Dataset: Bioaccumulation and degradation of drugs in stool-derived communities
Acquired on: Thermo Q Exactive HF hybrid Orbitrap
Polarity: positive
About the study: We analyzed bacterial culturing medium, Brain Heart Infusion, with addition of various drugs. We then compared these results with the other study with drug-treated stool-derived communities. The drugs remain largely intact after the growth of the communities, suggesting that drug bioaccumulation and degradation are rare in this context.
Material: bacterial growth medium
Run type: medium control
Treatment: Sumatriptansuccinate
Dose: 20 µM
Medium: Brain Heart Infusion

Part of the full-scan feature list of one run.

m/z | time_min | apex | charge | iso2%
165.4884 | 2.29 | 1.5e6 | - | -
166.6873 | 2.29 | 1.5e6 | - | -
315.9305 | 2.29 | 1.4e6 | - | -
121.0779 | 2.29 | 1.4e6 | - | -
353.1375 | 2.29 | 1.3e6 | - | -
190.0862 | 2.29 | 1.3e6 | - | -
93.0702 | 2.29 | 1.1e6 | - | -
207.1129 | 2.29 | 1.1e6 | - | -
537.1545 | 2.29 | 9.1e5 | - | -
317.9281 | 2.29 | 9.1e5 | - | -
302.5221 | 2.29 | 8.7e5 | - | -
192.0958 | 2.29 | 8.1e5 | - | -
119.0731 | 2.29 | 7.9e5 | - | -
130.0652 | 2.30 | 2.8e6 | - | -
457.1966 | 2.30 | 2.5e6 | - | -
648.0678 | 2.30 | 1.8e6 | - | -
315.1819 | 2.30 | 1.6e6 | - | -
447.0307 | 2.30 | 1.5e6 | - | -
545.1176 | 2.30 | 1.3e6 | - | -
112.0508 | 2.30 | 1.2e6 | - | -
114.8930 | 2.30 | 1.1e6 | - | -
240.1452 | 2.30 | 6.7e5 | - | -
60.4998 | 2.30 | 6.0e5 | - | -
112.8959 | 2.30 | 4.4e6 | - | -
409.9209 | 2.30 | 4.0e6 | - | -
206.8859 | 2.30 | 3.6e6 | - | -
282.0487 | 2.30 | 3.3e6 | - | -
404.1350 | 2.30 | 2.8e6 | - | -
528.9945 | 2.30 | 2.8e6 | - | -
252.0456 | 2.30 | 2.2e6 | - | -
437.2163 | 2.30 | 1.9e6 | - | -
201.0889 | 2.30 | 1.5e6 | - | -
244.0929 | 2.30 | 1.2e6 | - | -
411.9192 | 2.30 | 1.1e6 | - | -
60.4989 | 2.30 | 1.0e6 | - | -
394.2089 | 2.30 | 9.3e5 | - | -
554.3376 | 2.30 | 5.6e5 | - | -
290.8473 | 2.31 | 4.6e6 | - | -
131.1180 | 2.31 | 3.9e6 | - | -
433.2447 | 2.31 | 2.3e6 | - | -
100.0760 | 2.31 | 1.9e6 | - | -
471.2008 | 2.31 | 1.6e6 | - | -
302.1500 | 2.31 | 1.0e6 | - | -
117.1024 | 2.31 | 9.1e5 | - | -
602.3658 | 2.31 | 6.6e5 | - | -
488.0961 | 2.31 | 5.6e5 | - | -
293.9731 | 2.32 | 1.5e6 | - | -
114.0915 | 2.32 | 1.3e6 | - | -
292.8455 | 2.32 | 1.0e6 | - | -
280.8187 | 2.32 | 5.9e5 | - | -
375.9366 | 2.32 | 3.5e6 | - | -
377.0643 | 2.32 | 3.4e6 | - | -
86.1004 | 2.32 | 3.0e6 | - | -
459.8981 | 2.32 | 1.5e6 | - | -
465.1753 | 2.32 | 1.4e6 | - | -
345.1842 | 2.32 | 1.2e6 | - | -
377.9347 | 2.32 | 1.0e6 | - | -
403.1490 | 2.32 | 8.7e5 | - | -
75.0323 | 2.32 | 8.0e5 | - | -
249.1268 | 2.32 | 7.6e5 | - | -
173.1286 | 2.33 | 2.9e6 | - | -
86.1115 | 2.33 | 2.7e6 | - | -
86.0997 | 2.33 | 2.6e6 | - | -
86.1007 | 2.33 | 1.8e6 | - | -
427.2192 | 2.33 | 1.6e6 | - | -
86.0920 | 2.33 | 1.4e6 | - | -
294.2278 | 2.33 | 8.0e5 | - | -
389.0280 | 2.33 | 5.7e5 | - | -
265.1119 | 2.34 | 3.9e6 | - | -
524.3082 | 2.34 | 2.1e6 | 1 | -
195.1606 | 2.34 | 1.8e6 | - | -
242.1613 | 2.34 | 1.7e6 | - | -
431.2323 | 2.34 | 1.5e6 | - | -
86.0830 | 2.34 | 1.3e6 | - | -
227.1522 | 2.34 | 1.2e6 | - | -
442.2662 | 2.34 | 5.9e5 | - | -
441.2350 | 2.34 | 5.5e5 | - | -
209.1284 | 2.34 | 2.7e6 | - | -
300.0416 | 2.34 | 1.5e6 | - | -
305.0666 | 2.34 | 1.4e6 | - | -
469.1882 | 2.34 | 9.6e5 | - | -
264.1108 | 2.34 | 9.5e5 | - | -
391.2075 | 2.34 | 8.3e5 | - | -
334.1790 | 2.34 | 6.7e5 | - | -
295.1655 | 2.35 | 2.9e6 | - | -
196.0970 | 2.35 | 1.8e6 | - | -
359.2289 | 2.35 | 1.3e6 | - | -
548.3079 | 2.35 | 8.2e5 | - | -
70.0662 | 2.35 | 7.5e5 | - | -
728.4069 | 2.35 | 6.3e5 | - | -
607.3810 | 2.35 | 6.3e5 | - | -
171.1129 | 2.35 | 6.1e5 | - | -
141.0005 | 2.35 | 4.9e5 | - | -
372.1356 | 2.35 | 4.1e5 | - | -
104.1073 | 2.35 | 4.1e5 | - | -
330.1661 | 2.36 | 4.0e6 | 1 | -
618.2598 | 2.36 | 1.6e6 | - | -
360.1920 | 2.36 | 1.5e6 | - | -
230.1520 | 2.36 | 1.1e6 | - | -
569.7704 | 2.36 | 1.0e6 | 2 | -
292.1658 | 2.36 | 1.0e6 | - | -
146.1652 | 2.36 | 1.0e6 | - | -
562.2898 | 2.36 | 8.1e5 | - | -
397.1848 | 2.36 | 7.3e5 | - | -
333.1215 | 2.36 | 6.4e5 | - | -
120.0656 | 2.36 | 5.9e5 | - | -
626.3071 | 2.36 | 5.6e5 | - | -
586.2632 | 2.36 | 5.3e5 | - | -
203.2232 | 2.36 | 3.8e6 | - | -
326.1479 | 2.36 | 2.9e6 | - | -
550.7928 | 2.36 | 1.6e6 | 2 | -
631.3450 | 2.36 | 1.6e6 | - | -
588.3507 | 2.36 | 1.6e6 | - | -
711.3610 | 2.36 | 1.5e6 | 2 | -
239.1139 | 2.36 | 1.2e6 | - | -
384.1896 | 2.36 | 1.1e6 | - | -
765.4874 | 2.36 | 1.0e6 | - | -
370.1739 | 2.36 | 9.4e5 | - | -
600.2462 | 2.36 | 7.5e5 | - | -
286.1399 | 2.36 | 6.7e5 | - | -
404.1584 | 2.36 | 5.9e5 | - | -
235.1190 | 2.36 | 4.8e5 | - | -
445.2117 | 2.36 | 4.3e5 | - | -
340.1635 | 2.37 | 4.6e6 | 1 | -
182.0813 | 2.37 | 3.2e6 | - | -
144.1019 | 2.37 | 3.2e6 | - | -
212.1395 | 2.37 | 2.2e6 | - | -
368.1219 | 2.37 | 1.8e6 | - | -
160.0970 | 2.37 | 1.8e6 | - | -
270.1563 | 2.37 | 1.6e6 | - | -
356.1585 | 2.37 | 1.5e6 | - | -
196.1808 | 2.37 | 7.1e5 | - | -
80.0499 | 2.37 | 7.0e5 | - | -
379.2076 | 2.37 | 6.9e5 | - | -
213.1235 | 2.37 | 6.8e5 | - | -
366.2021 | 2.37 | 6.6e5 | - | -
462.2642 | 2.37 | 4.6e5 | - | -
360.1322 | 2.38 | 2.8e6 | - | -
399.2602 | 2.38 | 1.9e6 | 1 | -
318.2025 | 2.38 | 1.8e6 | - | -
839.4485 | 2.38 | 1.4e6 | - | -
479.2980 | 2.38 | 9.1e5 | - | -
577.2749 | 2.38 | 6.8e5 | - | -
242.1135 | 2.38 | 5.8e5 | - | -
429.2710 | 2.38 | 5.0e5 | - | -
200.1647 | 2.38 | 4.9e5 | - | -
260.0533 | 2.38 | 4.6e5 | - | -
425.2758 | 2.38 | 4.5e5 | - | -
313.1275 | 2.38 | 4.4e6 | - | -
553.2983 | 2.38 | 4.2e6 | 1 | -
329.1821 | 2.38 | 4.2e6 | - | -
320.1637 | 2.38 | 3.6e6 | - | -
617.3290 | 2.38 | 2.1e6 | - | -
346.2344 | 2.38 | 2.0e6 | - | -
859.3954 | 2.38 | 1.6e6 | - | -
130.0866 | 2.38 | 1.5e6 | - | -
591.2538 | 2.38 | 1.5e6 | - | -
358.1200 | 2.38 | 1.5e6 | - | -
547.2975 | 2.38 | 1.2e6 | - | -
102.0552 | 2.38 | 7.0e5 | - | -
326.2077 | 2.39 | 3.7e6 | - | -
275.1715 | 2.39 | 3.2e6 | - | -
821.4391 | 2.39 | 2.0e6 | 1 | -
249.1270 | 2.40 | 4.5e6 | - | -
257.1474 | 2.40 | 3.0e6 | - | -
236.1623 | 2.40 | 2.7e6 | - | -
140.0682 | 2.40 | 2.2e6 | - | -
462.3036 | 2.40 | 4.2e6 | - | -
443.2867 | 2.40 | 2.9e6 | - | -
281.1497 | 2.40 | 2.0e6 | - | -
371.1925 | 2.40 | 1.3e6 | - | -
117.7254 | 2.41 | 2.5e6 | - | -
62.0606 | 2.42 | 3.9e6 | - | -
97.0764 | 2.42 | 2.2e6 | - | -
405.2714 | 2.42 | 1.2e6 | - | -
182.0925 | 2.42 | 9.4e5 | - | -
104.9114 | 2.42 | 8.3e5 | - | -
292.1657 | 2.42 | 3.6e6 | - | -
181.0971 | 2.42 | 2.3e6 | - | -
673.2960 | 2.42 | 2.2e6 | - | -
70.0656 | 2.42 | 2.1e6 | - | -
614.3065 | 2.42 | 1.8e6 | - | -
64.0381 | 2.42 | 9.0e5 | - | -
208.1809 | 2.43 | 4.3e6 | - | -
635.3399 | 2.43 | 4.2e6 | 1 | -
600.2465 | 2.43 | 3.5e6 | - | -
805.3911 | 2.43 | 2.7e6 | 1 | -
300.1918 | 2.43 | 1.9e6 | - | -
243.1089 | 2.43 | 1.6e6 | - | -
366.2026 | 2.43 | 1.0e6 | - | -
751.3649 | 2.43 | 9.2e5 | - | -
224.1394 | 2.44 | 2.0e6 | - | -
518.2646 | 2.44 | 2.0e6 | - | -
510.3288 | 2.44 | 1.9e6 | - | -
389.2393 | 2.44 | 1.6e6 | - | -
610.3566 | 2.44 | 1.3e6 | - | -
145.0972 | 2.44 | 1.2e6 | - | -
383.2288 | 2.44 | 1.1e6 | - | -
345.2133 | 2.44 | 9.7e5 | - | -
284.1969 | 2.44 | 8.6e5 | - | -
399.2605 | 2.44 | 8.4e5 | - | -
151.0579 | 2.44 | 3.5e6 | - | -
276.1343 | 2.44 | 2.9e6 | - | -
417.2133 | 2.44 | 2.6e6 | 1 | -
747.3384 | 2.44 | 2.5e6 | 1 | -
242.1135 | 2.44 | 2.2e6 | - | -
254.1610 | 2.44 | 1.7e6 | - | -
141.0819 | 2.44 | 1.5e6 | - | -
450.2450 | 2.44 | 1.4e6 | - | -
401.2872 | 2.44 | 1.3e6 | - | -
61.0113 | 2.44 | 1.2e6 | - | -
87.0267 | 2.44 | 1.2e6 | - | -
157.1022 | 2.44 | 1.1e6 | - | -
357.1769 | 2.44 | 1.0e6 | - | -
814.4552 | 2.44 | 9.8e5 | - | -
241.1547 | 2.44 | 9.7e5 | - | -
429.2709 | 2.44 | 9.6e5 | - | -
554.3354 | 2.44 | 9.2e5 | - | -
314.2076 | 2.44 | 7.8e5 | - | -
150.5744 | 2.44 | 6.9e5 | - | -
364.1889 | 2.44 | 6.8e5 | - | -
415.2550 | 2.44 | 6.1e5 | - | -
456.2818 | 2.44 | 6.0e5 | - | -
160.1044 | 2.44 | 5.8e5 | - | -
297.1557 | 2.44 | 5.8e5 | - | -
134.0313 | 2.44 | 5.5e5 | - | -
736.4301 | 2.44 | 5.2e5 | - | -
235.1190 | 2.44 | 4.5e5 | - | -
132.0960 | 2.44 | 4.3e5 | - | -
79.0216 | 2.45 | 4.8e6 | - | -
195.1605 | 2.45 | 3.0e6 | 1 | -
796.3644 | 2.45 | 2.0e6 | 1 | -
221.0920 | 2.45 | 1.6e6 | - | -
306.1474 | 2.45 | 1.5e6 | - | -
382.2450 | 2.45 | 5.8e5 | - | -
444.2817 | 2.45 | 5.5e5 | - | -
675.4185 | 2.45 | 4.9e5 | - | -
267.1339 | 2.46 | 4.5e6 | 1 | -
121.0843 | 2.46 | 4.3e5 | - | -
103.0544 | 2.46 | 3.8e5 | - | -
72.4882 | 2.46 | 2.4e6 | - | -
553.3347 | 2.46 | 1.6e6 | - | -
652.9044 | 2.46 | 1.4e6 | - | -
72.4895 | 2.46 | 1.4e6 | - | -
155.0815 | 2.46 | 1.2e6 | - | -
157.0972 | 2.46 | 1.2e6 | - | -
163.0979 | 2.46 | 1.0e6 | - | -
326.7050 | 2.46 | 8.0e5 | - | -
163.1023 | 2.46 | 6.7e5 | - | -
72.5997 | 2.46 | 6.5e5 | - | -
217.1183 | 2.46 | 5.8e5 | - | -
289.1177 | 2.46 | 4.9e5 | - | -
84.2664 | 2.46 | 4.6e5 | - | -
72.6009 | 2.46 | 4.2e5 | - | -
182.9852 | 2.46 | 4.2e5 | - | -
723.4396 | 2.46 | 4.1e5 | - | -
377.1911 | 2.46 | 3.7e5 | - | -
312.1919 | 2.46 | 3.6e5 | - | -
189.0871 | 2.46 | 3.5e5 | - | -
281.1496 | 2.47 | 4.8e6 | 1 | -
378.2024 | 2.47 | 3.9e6 | 1 | -
330.2025 | 2.47 | 2.0e6 | 1 | -
472.2767 | 2.47 | 1.9e6 | - | -
270.1561 | 2.47 | 1.8e6 | 1 | -
86.0604 | 2.47 | 1.8e6 | - | -
274.1761 | 2.47 | 1.5e6 | - | -
357.2133 | 2.47 | 1.2e6 | - | -
289.1394 | 2.47 | 1.2e6 | - | -
84.0812 | 2.47 | 1.1e6 | - | -
103.0869 | 2.47 | 1.1e6 | - | -
231.1705 | 2.47 | 6.6e5 | - | -
263.1714 | 2.47 | 6.5e5 | - | -
198.1237 | 2.47 | 6.4e5 | - | -
229.1183 | 2.47 | 5.0e5 | - | -
403.2552 | 2.47 | 4.7e5 | - | -
525.3037 | 2.47 | 4.5e5 | - | -
185.0922 | 2.47 | 3.9e5 | - | -
316.1505 | 2.47 | 3.7e5 | - | -
851.5343 | 2.47 | 3.5e5 | - | -
411.2602 | 2.48 | 4.2e6 | 1 | -
286.1761 | 2.48 | 3.9e6 | 1 | -
130.0864 | 2.48 | 3.2e6 | 1 | -
181.0972 | 2.48 | 2.7e6 | 1 | -
546.2924 | 2.48 | 1.9e6 | - | -
245.1498 | 2.48 | 1.8e6 | - | -
367.1503 | 2.48 | 1.7e6 | - | -
373.2446 | 2.48 | 1.5e6 | 1 | -
449.2395 | 2.48 | 1.5e6 | - | -
262.1188 | 2.48 | 1.2e6 | - | -
365.1920 | 2.48 | 1.1e6 | - | -
698.4082 | 2.48 | 1.1e6 | 1 | -
470.2976 | 2.48 | 1.0e6 | - | -
201.1234 | 2.48 | 8.9e5 | - | -
158.0812 | 2.48 | 7.2e5 | - | -
359.2291 | 2.48 | 6.6e5 | - | -
218.1024 | 2.48 | 6.4e5 | - | -
294.1547 | 2.48 | 6.3e5 | - | -
447.2272 | 2.48 | 5.9e5 | - | -
397.2448 | 2.48 | 5.7e5 | - | -
176.0918 | 2.48 | 5.3e5 | - | -
226.0823 | 2.48 | 5.1e5 | - | -
254.1135 | 2.48 | 5.1e5 | - | -
350.1734 | 2.48 | 5.1e5 | - | -
147.0895 | 2.48 | 4.5e5 | - | -
118.5973 | 2.48 | 4.4e5 | - | -
226.1187 | 2.48 | 4.2e5 | - | -
520.2771 | 2.48 | 4.1e5 | - | -
238.1074 | 2.48 | 4.1e5 | - | -
368.2295 | 2.48 | 3.6e5 | - | -
385.2082 | 2.48 | 3.5e5 | - | -
686.3986 | 2.48 | 4.4e6 | 1 | 7
659.3401 | 2.48 | 4.4e6 | 1 | 8
780.3906 | 2.48 | 2.4e6 | 1 | -
245.1609 | 2.48 | 2.3e6 | - | -
681.3223 | 2.48 | 2.3e6 | 1 | -
187.1077 | 2.48 | 1.6e6 | - | -
245.1245 | 2.48 | 1.5e6 | - | -
354.2001 | 2.48 | 1.5e6 | - | -
328.1393 | 2.48 | 1.4e6 | - | -
310.1740 | 2.48 | 1.3e6 | - | -
141.0659 | 2.48 | 1.2e6 | - | -
183.1130 | 2.48 | 1.1e6 | - | -
224.1758 | 2.48 | 1.0e6 | - | -
122.0636 | 2.48 | 9.5e5 | - | -
156.0768 | 2.48 | 7.3e5 | - | -
620.2732 | 2.48 | 6.1e5 | 1 | -
105.0372 | 2.48 | 6.1e5 | - | -
296.1585 | 2.48 | 5.9e5 | - | -
446.2614 | 2.48 | 5.8e5 | - | -
74.9306 | 2.48 | 5.6e5 | - | -
251.1374 | 2.48 | 5.2e5 | - | -
322.1746 | 2.48 | 5.1e5 | - | -
588.3034 | 2.48 | 5.0e5 | - | -
720.3911 | 2.48 | 4.3e5 | - | -
524.3081 | 2.48 | 3.5e5 | - | -
528.3029 | 2.48 | 3.5e5 | - | -
484.2405 | 2.48 | 3.5e5 | - | -
225.1212 | 2.49 | 3.7e6 | 1 | -
551.3000 | 2.49 | 2.1e6 | 2 | -
708.3811 | 2.49 | 2.0e6 | 1 | -
89.0714 | 2.49 | 1.2e6 | - | -
562.7924 | 2.49 | 7.6e5 | - | -
555.2453 | 2.49 | 6.0e5 | 1 | -
573.2818 | 2.50 | 1.5e6 | 2 | -
222.1213 | 2.50 | 1.4e6 | - | -
607.2754 | 2.50 | 1.1e6 | 2 | -
181.0584 | 2.50 | 8.2e5 | - | -
134.1127 | 2.50 | 6.0e5 | - | -
194.0224 | 2.50 | 4.5e5 | - | -
243.1341 | 2.51 | 1.6e6 | - | -
247.1031 | 2.51 | 1.5e6 | - | -
124.0871 | 2.51 | 1.4e6 | - | -
525.2672 | 2.51 | 1.3e6 | 1 | -
730.3625 | 2.51 | 1.2e6 | - | -
245.0898 | 2.51 | 8.4e5 | - | -
259.1031 | 2.51 | 8.4e5 | - | -
201.0871 | 2.51 | 8.0e5 | - | -
383.0780 | 2.51 | 6.3e5 | - | -
165.0135 | 2.51 | 5.7e5 | - | -
327.0905 | 2.51 | 5.0e5 | - | -
798.3503 | 2.51 | 4.1e5 | - | -
245.0510 | 2.51 | 3.3e6 | - | -
313.0383 | 2.51 | 2.2e6 | - | -
381.0258 | 2.51 | 1.5e6 | - | -
547.2487 | 2.51 | 1.4e6 | 1 | -
315.0903 | 2.51 | 1.2e6 | - | -
350.1213 | 2.51 | 7.6e5 | - | -
267.0718 | 2.51 | 7.0e5 | - | -
569.2310 | 2.51 | 5.6e5 | - | -
335.0591 | 2.51 | 5.3e5 | - | -
449.0133 | 2.51 | 4.7e5 | - | -
703.3040 | 2.51 | 4.7e5 | 1 | -
455.2253 | 2.51 | 3.5e5 | - | -
403.0465 | 2.51 | 3.4e5 | - | -
498.9015 | 2.52 | 4.4e6 | 1 | -
434.0001 | 2.52 | 4.2e6 | 1 | -
362.0200 | 2.52 | 3.8e6 | - | -
185.1149 | 2.52 | 2.4e6 | 1 | -
294.0325 | 2.52 | 2.2e6 | - | -
176.0659 | 2.52 | 1.1e6 | - | -
136.0758 | 2.52 | 1.0e6 | - | -
430.0075 | 2.52 | 9.2e5 | - | -
437.0859 | 2.52 | 8.5e5 | - | -
641.2698 | 2.52 | 7.6e5 | 2 | -
215.1268 | 2.52 | 6.6e5 | - | -
675.2633 | 2.52 | 6.3e5 | - | -
132.0033 | 2.52 | 6.1e5 | - | -
236.1119 | 2.52 | 5.6e5 | - | -
105.0426 | 2.52 | 5.4e5 | - | -
497.9947 | 2.52 | 5.0e5 | - | -
307.0838 | 2.52 | 3.9e5 | - | -
501.9875 | 2.52 | 2.7e6 | 1 | -
566.8889 | 2.52 | 2.3e6 | 1 | -
569.9749 | 2.52 | 1.6e6 | - | -
236.0716 | 2.52 | 1.4e6 | 1 | -
634.8763 | 2.52 | 1.4e6 | - | -
637.9624 | 2.52 | 1.0e6 | - | -
702.8636 | 2.52 | 9.8e5 | - | -
165.0547 | 2.52 | 9.0e5 | - | -
301.1105 | 2.52 | 7.4e5 | - | -
